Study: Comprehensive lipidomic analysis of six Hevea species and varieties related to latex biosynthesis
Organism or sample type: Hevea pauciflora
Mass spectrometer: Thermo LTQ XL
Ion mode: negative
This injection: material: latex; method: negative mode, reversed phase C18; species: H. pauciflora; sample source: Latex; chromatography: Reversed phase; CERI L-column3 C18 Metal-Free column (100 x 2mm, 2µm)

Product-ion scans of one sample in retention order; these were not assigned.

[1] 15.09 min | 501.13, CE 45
strong (>30%): 501.13
medium (5-30%): 219.80 123.24 224.91 177.58 119.54 180.32 163.06 154.93 342.30

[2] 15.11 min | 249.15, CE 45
strong (>30%): 154.82 116.69 105.50 187.74 230.53 129.11 157.95 168.11 133.01 171.59

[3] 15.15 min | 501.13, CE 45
strong (>30%): 501.13 300.20
medium (5-30%): 143.18 282.63 100.87 403.56 185.20 421.32 217.56 321.27

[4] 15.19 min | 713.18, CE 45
strong (>30%): 713.17 669.19
medium (5-30%): 572.93 460.37 115.39 234.01 532.50 648.88 658.71 108.20

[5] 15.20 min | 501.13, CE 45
strong (>30%): 501.13 100.84
medium (5-30%): 274.47 497.82 214.37 325.74

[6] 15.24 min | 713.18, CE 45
strong (>30%): 713.18 669.21
medium (5-30%): 109.52 199.66 424.71 179.26 298.66 180.41 132.30 553.66

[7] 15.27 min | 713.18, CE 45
strong (>30%): 713.18 165.11 669.19 179.35 118.43 523.49 105.04 231.42 106.65 611.97

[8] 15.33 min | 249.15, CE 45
strong (>30%): 249.15 231.57 106.82 110.41 117.09 123.99 162.50 124.31 208.55

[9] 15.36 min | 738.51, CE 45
strong (>30%): 738.51 266.26 327.40 520.41 127.45 150.97 223.47 244.00 497.62 193.00

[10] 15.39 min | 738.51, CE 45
strong (>30%): 279.23 198.94 355.23 127.17 118.79 298.13 157.79 130.82 120.06 728.92

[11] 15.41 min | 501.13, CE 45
strong (>30%): 501.13
medium (5-30%): 144.49 280.66 315.78 170.49 113.67 203.28 275.58 327.86 104.69

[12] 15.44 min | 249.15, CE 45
strong (>30%): 249.15 231.49 109.79 155.06 128.01 117.46 179.67

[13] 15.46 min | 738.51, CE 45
strong (>30%): 738.50 403.88 168.01 325.00 336.53 215.10 507.06 539.25 249.26 411.62

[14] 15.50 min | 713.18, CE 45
strong (>30%): 713.18 669.20
medium (5-30%): 199.01 345.63 328.87 670.21 136.58 150.63 102.59 116.47

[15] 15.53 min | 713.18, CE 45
strong (>30%): 713.18 669.19 204.49 153.13 435.22 150.19 149.75 264.36 159.02 336.01

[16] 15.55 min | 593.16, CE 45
strong (>30%): 593.16 538.52 445.24 550.87 102.05 410.58 180.16 418.07 361.82 441.36

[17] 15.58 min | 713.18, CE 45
strong (>30%): 713.19 669.19 107.73 350.55 425.69 430.67 560.96 252.56 404.02 303.96

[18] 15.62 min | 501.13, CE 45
strong (>30%): 501.13 277.15 196.48 326.61
medium (5-30%): 462.87 341.99 134.02 300.37

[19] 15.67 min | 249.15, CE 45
strong (>30%): 219.34 154.09 126.20 134.22 120.32 102.02 182.09 176.59 242.15 126.73

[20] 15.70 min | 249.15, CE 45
strong (>30%): 249.15 202.31 242.75 137.49 147.46 194.60 106.86 183.77 201.70 114.45

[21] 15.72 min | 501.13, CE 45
strong (>30%): 501.13 208.30 200.41 130.93 268.24 148.37 378.83 305.99 101.60 384.93

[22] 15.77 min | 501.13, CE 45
strong (>30%): 501.13 191.05 305.42 279.70 106.91 312.77 227.52 106.43 178.95 137.98

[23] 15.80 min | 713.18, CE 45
strong (>30%): 713.18 669.20
medium (5-30%): 576.74 127.31 146.16 411.20 670.19 372.60 204.61 554.35

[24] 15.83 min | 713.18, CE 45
strong (>30%): 713.18 669.19
medium (5-30%): 192.33 684.78 173.74 261.73 670.19 697.68 343.87 457.61

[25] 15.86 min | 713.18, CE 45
strong (>30%): 713.18 669.19 146.52
medium (5-30%): 244.41 487.59 107.22 101.97 348.80 340.76 421.10

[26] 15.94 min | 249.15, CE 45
strong (>30%): 156.51 164.11 197.21 115.86 139.45 197.85 113.87 105.85 212.07 212.07

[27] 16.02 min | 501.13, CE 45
strong (>30%): 501.13
medium (5-30%): 194.34 124.59 254.29 245.84 292.13 241.31 157.67 495.12 129.27

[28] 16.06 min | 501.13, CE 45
strong (>30%): 501.14 226.21 252.24 290.29 148.09 145.92 228.42 310.96 192.05 316.97

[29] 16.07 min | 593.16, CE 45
strong (>30%): 593.16 187.53 109.18 248.14 210.39 273.06 301.14 322.93 182.47 123.26

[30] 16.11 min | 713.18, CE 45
strong (>30%): 713.18 669.20
medium (5-30%): 661.99 280.17 165.36 105.15 118.75 134.55 118.58 365.54

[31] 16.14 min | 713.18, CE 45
strong (>30%): 713.18 669.19
medium (5-30%): 453.79 223.07 411.13 709.86 346.68 175.67 198.79 333.56

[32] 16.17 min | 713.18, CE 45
strong (>30%): 713.18 669.19 494.48 133.25 151.52 262.81
medium (5-30%): 660.62 209.21 462.57 612.33

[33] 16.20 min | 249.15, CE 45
strong (>30%): 142.24 240.35 116.72 160.42 117.72 173.79

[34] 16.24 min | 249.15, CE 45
strong (>30%): 249.15 145.88 154.14 160.56 113.78 247.53 132.60 116.28 116.28 134.68

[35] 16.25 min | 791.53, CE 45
strong (>30%): 791.53 279.23 152.82 240.89 323.72 136.71 150.67 228.23 141.37 116.71

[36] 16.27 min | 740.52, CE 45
strong (>30%): 740.52 279.23 174.91 538.95 114.06 364.21 351.54 159.39 510.03 114.86

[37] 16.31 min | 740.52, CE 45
strong (>30%): 740.52 700.02 661.43 167.98 281.25 160.59 195.79 289.45 162.27 488.65

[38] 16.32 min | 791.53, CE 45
strong (>30%): 791.53 279.23 362.81
medium (5-30%): 239.09 100.20 542.85 110.31 175.68 229.99 341.45

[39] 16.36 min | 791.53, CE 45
strong (>30%): 791.53 108.84 313.26 623.96
medium (5-30%): 155.88 279.23 354.80 128.78 375.50 303.27

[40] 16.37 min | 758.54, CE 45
strong (>30%): 216.95 340.31 443.24 146.04 236.22 525.86 275.13 614.36 181.90 427.15

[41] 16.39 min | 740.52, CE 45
strong (>30%): 302.93 385.63 225.65 402.65 351.46 112.90 120.01 642.10 331.28 236.39

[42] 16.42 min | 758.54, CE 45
strong (>30%): 319.27 191.41 352.46 410.84 213.21 411.83 374.78 447.24 665.53 116.93

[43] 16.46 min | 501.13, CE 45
strong (>30%): 501.13
medium (5-30%): 297.55 195.06 135.67 155.32 117.34 167.28

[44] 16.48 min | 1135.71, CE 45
strong (>30%): 1129.34 179.98 1135.69 108.81 270.45 255.19 810.97 287.80 307.32 523.93

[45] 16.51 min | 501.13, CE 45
strong (>30%): 501.14 290.16 366.27 141.80 130.96 120.08 280.93 156.98 299.44 139.46

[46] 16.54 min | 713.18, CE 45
strong (>30%): 713.18 669.20 423.89 579.42 130.77
medium (5-30%): 110.77 312.92 126.86 558.14 259.36

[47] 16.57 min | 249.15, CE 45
strong (>30%): 166.22 100.35 135.79 119.22 116.79 138.28 163.22 108.78

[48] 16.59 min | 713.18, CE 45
strong (>30%): 713.18 215.06 345.92 172.61
medium (5-30%): 201.87 424.64 287.54 179.09 190.70 114.59

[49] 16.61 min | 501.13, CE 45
strong (>30%): 501.13 435.88 289.82 294.58 327.75 108.72 146.98 308.42

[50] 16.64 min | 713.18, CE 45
strong (>30%): 713.18 669.18 673.04 115.22 269.32 122.59 441.58 188.32 135.22 139.75

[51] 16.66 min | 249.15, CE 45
strong (>30%): 150.17 244.08 215.58 147.66 168.70 167.78 143.78 222.97

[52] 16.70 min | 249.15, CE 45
strong (>30%): 249.15 140.53 114.79 108.09 242.60

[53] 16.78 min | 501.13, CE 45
strong (>30%): 501.13 136.57 165.98 217.41 337.64 201.20 326.43 451.06 479.94 212.92

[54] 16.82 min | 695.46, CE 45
strong (>30%): 695.45 246.77 256.56 395.19 336.90 320.74 103.75 185.17 129.61 354.13

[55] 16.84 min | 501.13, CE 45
strong (>30%): 501.13
medium (5-30%): 128.86 101.25 259.87 212.19 111.85 150.94 140.48 100.74 119.82

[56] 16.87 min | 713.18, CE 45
strong (>30%): 713.18 669.19
medium (5-30%): 366.25 103.59 102.91 141.64 208.92 374.52 108.92 189.93

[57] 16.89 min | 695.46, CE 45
strong (>30%): 695.46 220.60 252.35 127.60 368.98 474.36 224.72 110.41 274.59 307.29

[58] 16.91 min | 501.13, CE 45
strong (>30%): 501.13 228.57 248.58 180.44 112.09 332.15 154.59 131.85 139.63 194.41

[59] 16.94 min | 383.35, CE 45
strong (>30%): 383.35
medium (5-30%): 337.35 260.68 234.15 129.60 107.49 127.97 177.50 180.24 145.57

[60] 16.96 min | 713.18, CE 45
strong (>30%): 713.17 669.19
medium (5-30%): 130.88 439.86 634.98 703.44 668.91 353.01 115.79 677.82
